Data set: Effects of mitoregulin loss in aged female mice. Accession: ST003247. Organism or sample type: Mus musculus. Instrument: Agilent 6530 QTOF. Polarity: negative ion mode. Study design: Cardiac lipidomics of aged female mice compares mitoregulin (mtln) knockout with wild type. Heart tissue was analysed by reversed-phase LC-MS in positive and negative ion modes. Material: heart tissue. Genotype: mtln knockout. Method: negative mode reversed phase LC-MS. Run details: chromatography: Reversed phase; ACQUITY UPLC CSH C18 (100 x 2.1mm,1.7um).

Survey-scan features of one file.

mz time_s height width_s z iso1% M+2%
352.7 16 2.2e2 4 - - -
355.9 21 2.7e2 6 - - -
352.7 27 2.6e2 4 - - -
217.0 45 5.5e2 4 - - -
281.0 45 5.5e2 3 - - -
231.0 47 4.4e2 11 - - -
196.9 47 3.7e2 7 - - -
277.1 48 5.1e2 7 - - -
225.1 48 4.6e2 11 - - -
287.0 48 4.1e2 9 - - -
271.0 48 3.8e2 5 - - -
283.1 48 3.5e2 6 - - -
118.1 48 3.4e2 3 - - -
209.0 48 3.2e2 4 - - -
206.0 48 3.2e2 10 - - -
219.0 48 5.3e2 9 - - -
225.0 48 4.3e2 10 - - -
207.9 48 4.2e2 9 - - -
253.1 48 3.7e2 7 - - -
129.0 48 3.4e2 9 - - -
242.1 49 5.5e2 4 - - -
342.1 49 5.3e2 9 - - -
164.0 49 4.9e2 13 - - -
295.1 49 4.3e2 9 - - -
386.1 49 4.0e2 6 - - -
273.1 49 3.0e2 6 - - -
812.5 49 2.9e2 3 - - -
956.6 50 5.5e2 6 - - -
119.0 50 4.5e2 16 - - -
490.2 50 4.3e2 6 - - -
629.4 50 4.2e2 6 - - -
1095.7 50 4.3e2 7 - - -
137.0 50 3.8e2 9 - - -
297.1 51 4.4e2 8 - - -
387.2 53 5.5e2 11 - - -
214.1 55 5.5e2 14 - - -
228.2 55 3.8e2 9 - - -
211.1 57 3.3e2 5 - - -
173.1 60 4.0e2 8 - - -
159.1 60 2.6e2 6 - - -
516.1 66 4.2e2 15 - - -
193.1 66 3.1e2 11 - - -
295.1 67 5.2e2 29 - - -
211.1 68 2.5e2 6 - - -
349.1 69 3.1e2 4 - - -
313.1 69 2.7e2 8 - - -
424.2 70 5.0e2 17 - - -
228.2 70 4.6e2 16 - - -
125.0 70 3.9e2 10 - - -
164.0 70 2.9e2 6 - - -
513.2 70 5.5e2 9 - - -
360.2 70 3.4e2 11 - - -
441.3 70 3.0e2 7 - - -
304.1 71 5.0e2 14 - - -
253.1 71 4.3e2 12 - - -
503.2 72 4.5e2 13 - - -
267.1 72 4.0e2 6 - - -
266.1 72 3.2e2 8 - - -
241.1 72 4.0e2 9 - - -
1378.9 72 3.0e2 11 - - -
465.2 73 5.5e2 14 - - -
353.1 73 4.9e2 11 - - -
835.4 73 3.0e2 5 - - -
299.1 75 2.5e2 6 - - -
280.2 75 4.8e2 28 - - -
367.1 75 4.0e2 13 - - -
421.2 76 3.0e2 4 - - -
239.1 77 5.5e2 15 - - -
499.4 77 3.7e2 12 - - -
443.3 77 3.6e2 10 - - -
453.3 77 3.7e2 9 - - -
445.2 78 3.4e2 5 - - -
489.3 79 3.3e2 9 - - -
266.2 80 3.9e2 6 - - -
581.3 82 4.9e2 27 - - -
313.2 82 3.8e2 8 - - -
349.1 83 5.1e2 11 - - -
225.2 83 3.3e2 11 - - -
457.3 84 4.5e2 13 - - -
315.3 87 5.1e2 22 - - -
289.1 87 4.3e2 13 - - -
363.2 88 4.6e2 11 - - -
215.2 88 3.7e2 9 - - -
459.3 88 3.1e2 5 - - -
550.3 89 4.8e2 14 - - -
484.3 90 5.0e2 18 - - -
144.1 90 3.8e2 9 - - -
535.2 91 3.6e2 21 - - -
317.2 91 3.6e2 11 - - -
430.3 92 4.0e2 16 - - -
251.2 92 3.2e2 10 - - -
512.2 94 2.7e2 8 - - -
318.7 97 4.0e2 61 - - -
499.4 99 3.9e2 22 - - -
473.3 99 2.6e2 9 - - -
386.2 99 5.1e2 14 - - -
537.1 102 4.1e2 15 - - -
241.2 106 4.1e2 9 - - -
304.2 106 3.5e2 10 - - -
233.2 109 3.4e2 14 - - -
